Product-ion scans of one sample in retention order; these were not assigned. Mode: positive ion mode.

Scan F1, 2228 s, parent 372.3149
#m/z	intensità
103.8985	8
116.9692	30
117.9726	16
195.0381	100
196.0414	92
225.0474	9
269.9547	11
283.2650	15
312.0024	11
319.9192	7
327.0596	6
330.0109	12
355.2894	16

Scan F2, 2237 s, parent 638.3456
#m/z	intensità
526.2283	3
581.3275	24
582.2912	100
583.3853	4
621.3025	31

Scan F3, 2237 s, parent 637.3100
#m/z	intensità
353.1915	10
393.0908	8
525.1843	22
581.2471	100
581.3345	4

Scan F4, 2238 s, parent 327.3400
#m/z	intensità
95.0866	29
97.1024	20
98.9853	100
103.0767	4
109.1023	23
111.1182	8
123.1180	14
137.1339	6
174.9941	36
235.2453	3
251.0039	3
253.2553	18
271.2659	40
310.3113	5

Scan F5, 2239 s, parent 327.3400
#m/z	intensità
123.1651	9
125.0854	3
133.1207	2
137.1568	9
139.1460	3
149.1024	2
165.2066	2
171.1246	3
174.9873	13
221.2195	2
227.2713	3
237.2749	2
243.2239	2
250.1466	2
251.0039	100
255.2316	7
263.2910	2
265.0498	3
267.2881	4
272.2081	4
281.1725	2
282.3224	3
283.2737	3
285.2552	2
291.3373	4
295.2010	4
309.3248	45
310.3748	19

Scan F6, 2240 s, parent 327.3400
#m/z	intensità
83.1197	8
85.0389	4
95.0995	14
97.1237	9
99.0769	4
109.0861	12
123.1522	7
137.1631	6
139.1415	4
151.1490	3
159.0152	2
165.1832	3
173.1244	4
175.0785	10
177.0964	4
197.1360	3
215.1645	5
229.1479	2
235.1806	5
243.2458	3
251.0474	100
251.8987	8
253.2148	28
255.2624	4
257.2075	4
271.2915	52
281.0958	2
282.2378	2
285.2711	5
291.2041	4
295.3051	5
309.2754	49
310.2975	9

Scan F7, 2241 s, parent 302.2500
#m/z	intensità
67.0084	6
81.1022	4
113.1335	5
134.1200	12
134.9779	8
147.0533	14
148.1798	6
161.0981	5
170.0822	5
175.2189	28
177.0991	6
189.1937	19
191.1997	9
192.1384	8
202.1454	17
206.1334	7
218.1593	9
222.2222	9
227.1234	44
228.1299	23
232.1707	20
241.2696	19
246.2737	9
256.1190	9
268.2036	10
274.2106	48
275.1157	7
283.3162	17
285.2284	100
299.1117	6

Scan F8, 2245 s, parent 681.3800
#m/z	intensità
195.0491	9
239.0275	2
329.2664	3
407.0135	3
421.8871	3
424.3884	3
427.4436	3
435.3201	2
439.4685	6
442.2040	4
473.4673	3
475.1938	3
478.8604	3
484.0497	5
495.3719	4
546.8727	6
567.4531	3
579.6218	3
581.3237	3
591.6536	4
598.3813	2
599.8222	2
620.7219	2
622.2764	100
622.8799	9
625.2890	5
635.5640	4
636.4020	15
637.4106	3
638.3613	2
645.5781	3
649.5411	6
659.1371	2
663.5645	16
664.4879	5
673.4548	3

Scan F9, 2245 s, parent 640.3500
#m/z	intensità
148.9568	3
232.2830	3
277.3067	3
283.2709	3
286.9087	3
328.1034	3
331.1302	3
333.0759	2
333.8210	2
354.1942	9
355.1964	11
356.1960	4
387.1976	4
388.1985	7
433.1582	10
434.1598	8
527.1915	10
528.1901	16
583.2460	21
583.3253	3
584.2535	100
590.3631	3
620.3305	3

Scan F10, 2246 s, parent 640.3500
#m/z	intensità
354.3544	3
359.2768	24
433.1647	5
434.1797	6
527.1669	4
582.6194	8
583.3295	54
584.3322	100
585.4126	3
605.6157	2
621.6252	2
623.3023	68

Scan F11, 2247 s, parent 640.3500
#m/z	intensità
313.2611	2
315.2288	2
354.2884	3
355.3079	5
359.2505	17
388.2411	4
433.2114	4
434.1785	7
527.2657	4
528.3829	5
582.3647	9
583.3051	52
584.2921	100
585.2487	3
605.3814	3
622.4786	6
623.5044	39

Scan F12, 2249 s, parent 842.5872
#m/z	intensità
175.0653	24
300.8663	31
354.2720	29
409.2316	26
441.3334	29
476.9138	29
485.9387	21
537.9802	20
559.4750	21
574.4543	18
578.0653	23
585.5745	35
586.2874	19
598.3165	27
617.0852	39
619.5656	18
623.6453	21
624.7284	26
655.4502	21
657.4022	20
663.7290	19
708.0717	29
722.5143	26
761.4801	41
769.6548	22
783.4318	35
784.6290	31
787.6273	44
789.6783	23
797.7997	24
807.5077	100
810.5430	29
819.0553	19
824.6558	58
825.4851	54
826.2173	21

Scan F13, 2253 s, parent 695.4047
#m/z	intensità
156.1619	2
196.9221	2
257.7221	2
351.7355	3
353.1915	15
354.0027	2
365.7299	2
415.8477	3
448.0857	2
493.8919	3
506.3649	3
537.2884	3
538.2866	12
579.6240	2
581.2868	26
637.3486	100
695.4017	15

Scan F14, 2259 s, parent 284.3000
#m/z	intensità
97.1292	2
110.1495	2
141.1681	3
144.1442	2
156.1156	2
164.1824	4
166.1814	3
172.1974	2
178.1349	4
179.2299	3
206.2324	2
213.2092	4
214.2681	5
241.8578	4
247.2884	6
248.3042	18
249.2620	49
265.2607	4
266.2492	32
267.2561	100
268.1259	4
284.3014	87

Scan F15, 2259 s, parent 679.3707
#m/z	intensità
184.0005	28
263.0303	30
427.3388	13
503.5609	40
533.8655	46
566.4879	56
619.3953	59
621.3609	27
643.5819	64
647.1985	46
651.3923	32
652.5585	31
661.6370	100
662.5455	25

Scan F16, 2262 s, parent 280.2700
#m/z	intensità
95.0866	12
97.1022	6
100.0768	4
109.1024	11
111.1180	3
114.0926	7
119.0869	3
121.1025	5
123.1182	8
128.1083	7
133.1026	4
135.1182	6
137.1339	6
139.1132	2
142.1241	5
147.1185	5
149.1341	7
151.1133	2
151.1497	6
156.1401	5
161.1342	5
163.1499	5
165.1293	2
165.1656	7
167.1449	2
170.1557	4
175.1499	5
179.1813	6
184.1714	4
189.1655	3
198.1876	3
219.2130	2
221.2286	3
245.2291	43
263.2397	58
280.2666	100

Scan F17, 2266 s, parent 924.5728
#m/z	intensità
221.7567	44
304.3640	47
519.3727	55
581.7012	45
585.0613	35
630.4851	23
654.5583	50
706.7037	35
794.7474	25
804.5967	49
810.5377	55
826.7626	96
852.6858	27
884.4492	21
889.6392	88
905.7655	34
906.3770	100
915.3837	80

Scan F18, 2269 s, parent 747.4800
#m/z	intensità
90.9761	3
111.0928	100
117.0926	9
124.0819	5
131.0716	5
133.0872	53
140.0622	2
155.1002	5
175.0961	4
177.1138	26
181.9697	3
184.0750	23
185.0798	3
199.1274	3
221.1395	3
327.9159	3
329.1728	3
398.3970	4
403.2710	3
460.4975	3
544.5130	3
544.5583	3

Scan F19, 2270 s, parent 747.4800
#m/z	intensità
177.2127	14
184.1379	13
207.9035	9
221.2176	18
239.1054	12
265.1422	14
309.0862	24
355.7537	13
361.8293	8
377.7410	33
397.3466	11
400.1343	16
466.1945	10
503.3389	8
560.2776	10
562.3640	10
576.1404	15
577.9838	8
603.8500	9
606.6116	14
613.1326	49
620.4509	14
624.0344	12
637.5073	14
642.4205	9
670.6727	8
684.5847	14
688.7390	9
691.5406	13
695.2811	14
717.0638	35
717.7308	16
729.7087	26
730.7852	19
739.1896	100

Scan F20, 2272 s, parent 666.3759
#m/z	intensità
215.1449	3
223.0543	3
271.2086	7
279.1172	9
335.1804	10
433.1585	5
453.1283	7
509.1904	40
565.2540	17
621.3166	100

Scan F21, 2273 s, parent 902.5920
#m/z	intensità
269.0439	6
282.3146	5
311.3578	83
405.6928	10
442.2841	11
532.5518	9
545.5908	9
550.3252	6
565.5267	20
574.2815	6
602.3644	8
603.6110	100
621.7357	6
623.0514	8
667.2094	12
689.4713	15
690.5752	14
708.6676	17
784.5803	25
786.6107	23
814.9037	30
816.0114	7
827.0410	14
845.3884	11
857.7124	8
872.5685	4
884.7217	38
885.5978	26

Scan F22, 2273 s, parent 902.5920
#m/z	intensità
309.3532	11
311.3077	100
312.3306	5
355.4115	7
387.2392	6
407.4289	7
434.3588	11
443.4920	8
487.4666	18
601.5500	7
603.7193	49
605.7330	31
618.5504	4
621.2010	27
665.6847	6
687.3324	17
708.6948	4
721.0238	11
729.0132	6
756.3329	15
764.2424	9
782.5317	11
784.2828	8
788.1215	10
822.1001	12
844.2400	7
846.8690	12
857.6091	14
859.0360	9
870.6189	10
883.5702	9
884.8450	12
885.7769	51

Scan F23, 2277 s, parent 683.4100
#m/z	intensità
353.1910	11
354.1945	12
369.1869	3
526.2263	3
581.2856	7
582.2899	34
627.2904	2
637.3476	7
638.3522	100

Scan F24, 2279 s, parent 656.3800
#m/z	intensità
600.3975	10
611.3922	32
638.5763	7
639.4310	100
640.1041	3

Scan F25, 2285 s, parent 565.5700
#m/z	intensità
135.0646	4
159.0803	6
215.1450	26
223.0542	26
241.0685	4
243.1783	5
271.2085	35
272.1527	5
279.1171	33
335.1808	24
377.0921	17
386.8646	4
408.9503	4
446.3869	4
452.3461	4
453.1275	33
471.7034	4
509.1899	100
540.1964	6

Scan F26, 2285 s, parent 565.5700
#m/z	intensità
215.1617	4
241.1649	4
271.2091	10
279.1630	5
282.2696	27
284.2965	14
335.2008	16
377.1647	3
453.1593	8
509.1985	100
510.1345	3

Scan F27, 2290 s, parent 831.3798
#m/z	intensità
116.9692	30
195.0381	100
311.2975	9
312.3012	4
353.1909	3
581.2853	5
637.3477	12

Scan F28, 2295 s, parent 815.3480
#m/z	intensità
194.9771	100
219.1256	4
311.3508	9
312.3583	4
425.8545	2
477.9251	2
531.2354	2
559.5905	2
573.6136	3
613.8152	2
630.3066	3
659.6284	3
686.2626	4
757.5758	4
771.8939	2
779.5559	3
795.8107	2
797.1317	5
797.8596	15
798.6932	15

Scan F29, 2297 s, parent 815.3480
#m/z	intensità
195.0046	100
219.2659	5
311.3622	8
312.3066	3
471.4327	2
477.4598	3
596.3173	6
630.4647	2
686.3630	3
759.6206	4
764.3177	2
770.5564	3
779.7214	2
780.5081	3
797.6759	13
798.6364	7
806.3820	4

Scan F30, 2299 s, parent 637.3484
#m/z	intensità
165.0329	10
229.1015	2
239.0857	2
241.0650	6
297.1284	9
353.1913	84
393.0903	3
525.1644	4
525.2275	18
581.2116	8
581.2912	84
637.3501	100

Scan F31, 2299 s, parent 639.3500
#m/z	intensità
165.0327	11
166.0363	3
167.0369	2
229.1016	2
241.0650	5
242.0679	3
297.1284	5
298.1320	5
299.1344	2
353.1911	33
354.1946	53
355.1973	28
525.2232	2
526.2257	12
527.2300	12
581.2873	5
582.2895	44
583.2922	76
639.3565	100

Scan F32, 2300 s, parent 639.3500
#m/z	intensità
353.2186	7
354.2153	10
355.2263	3
526.3115	5
527.2910	3
581.4302	14
582.3796	100
583.3110	74
584.0213	2

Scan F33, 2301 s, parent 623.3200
#m/z	intensità
239.1032	4
272.2488	5
279.1248	5
280.0992	4
295.1246	5
296.1468	5
321.0627	5
336.3087	4
351.2218	6
352.1989	8
377.1370	10
378.1436	12
417.2207	22
433.2064	66
434.2178	100
435.2025	25
453.1721	4
454.1854	8
509.2432	6
510.2630	26
511.2528	15
565.3585	4
566.3346	32
567.3403	47

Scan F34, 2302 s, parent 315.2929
#m/z	intensità
175.2033	3
187.1185	3
191.1831	7
203.0960	6
213.2667	3
233.2641	3
241.2933	13
243.2888	19
259.2049	3
269.2477	3
273.2961	10
279.2314	2
285.0494	2
297.3438	100
307.0721	3

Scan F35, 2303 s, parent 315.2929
#m/z	intensità
147.1784	3
173.1417	3
177.1278	3
185.1058	2
187.2026	3
201.1872	6
203.1395	6
209.0811	2
217.2229	4
219.2179	2
225.2284	4
231.2124	5
241.1812	9
243.2562	21
245.1894	3
255.2527	3
259.2592	2
268.3142	12
269.3086	4
297.2736	100
298.2236	9

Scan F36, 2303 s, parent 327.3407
#m/z	intensità
95.0865	6
97.1023	6
98.9853	65
105.0347	13
109.1025	5
111.0826	3
111.1182	3
119.0871	4
121.1028	4
123.1184	4
133.1026	3
135.1174	2
137.0246	28
149.1339	2
163.1490	3
174.9940	16
175.1492	2
215.0722	100
233.0380	4
249.1505	10
255.1982	4
259.1186	3
263.2393	2
273.2077	3
275.1167	2
277.1309	9
295.2665	5
303.1814	3
310.3106	2

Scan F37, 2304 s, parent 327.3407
#m/z	intensità
133.1427	10
148.9689	7
174.1740	2
175.0284	9
209.1896	4
211.1874	3
215.0160	5
239.2652	3
245.2808	4
247.2740	6
250.9668	100
252.0126	4
253.2750	3
255.2535	14
259.2389	14
263.3271	4
265.2613	13
267.2110	2
271.2618	10
285.2817	8
291.3444	5
295.3555	13
309.3335	37

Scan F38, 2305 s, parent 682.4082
#m/z	intensità
353.1911	21
525.2239	4
581.2870	35
637.3484	100

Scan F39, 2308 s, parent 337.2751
#m/z	intensità
95.1014	3
125.1552	3
141.1196	5
163.1250	6
175.2019	7
177.1632	3
179.2195	5
183.1367	4
185.1954	3
191.2190	5
193.2068	6
195.0927	6
197.2271	7
209.2639	3
211.2528	3
221.2559	4
225.1890	6
235.2940	6
245.2622	5
246.2857	7
263.2075	5
264.2640	4
277.0951	6
280.2769	15
281.3196	29
283.3038	10
295.1362	4
301.3742	22
306.2868	24
307.3477	95
309.3343	15
318.1351	4
319.3778	100
320.3413	17
320.9616	3

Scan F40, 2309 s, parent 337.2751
#m/z	intensità
109.1406	11
111.1014	3
123.1564	7
137.1445	4
153.1354	4
157.1614	4
163.0865	5
165.1527	7
181.2122	5
185.1472	4
197.2354	7
201.1295	5
209.1561	7
212.2087	3
221.2045	8
223.1897	3
225.1506	6
231.1811	6
235.2345	4
239.2293	6
247.2262	5
253.1226	4
263.2956	7
264.2912	10
267.2317	9
273.2389	5
277.2626	10
281.2966	50
283.3156	7
287.1599	5
301.3357	27
302.2657	7
305.2406	4
307.3731	100
309.3843	11
319.2970	89

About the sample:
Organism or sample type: Mus musculus
Mass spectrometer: LTQ Orbitrap Velos
Preparation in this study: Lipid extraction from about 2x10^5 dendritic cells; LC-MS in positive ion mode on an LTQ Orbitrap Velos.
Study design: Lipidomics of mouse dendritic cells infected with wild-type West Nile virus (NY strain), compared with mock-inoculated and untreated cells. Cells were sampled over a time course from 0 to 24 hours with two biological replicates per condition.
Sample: treatment: untreated; material: dendritic cells; method: lipidomics, positive mode, LTQ Orbitrap Velos; time: 0 h
Title: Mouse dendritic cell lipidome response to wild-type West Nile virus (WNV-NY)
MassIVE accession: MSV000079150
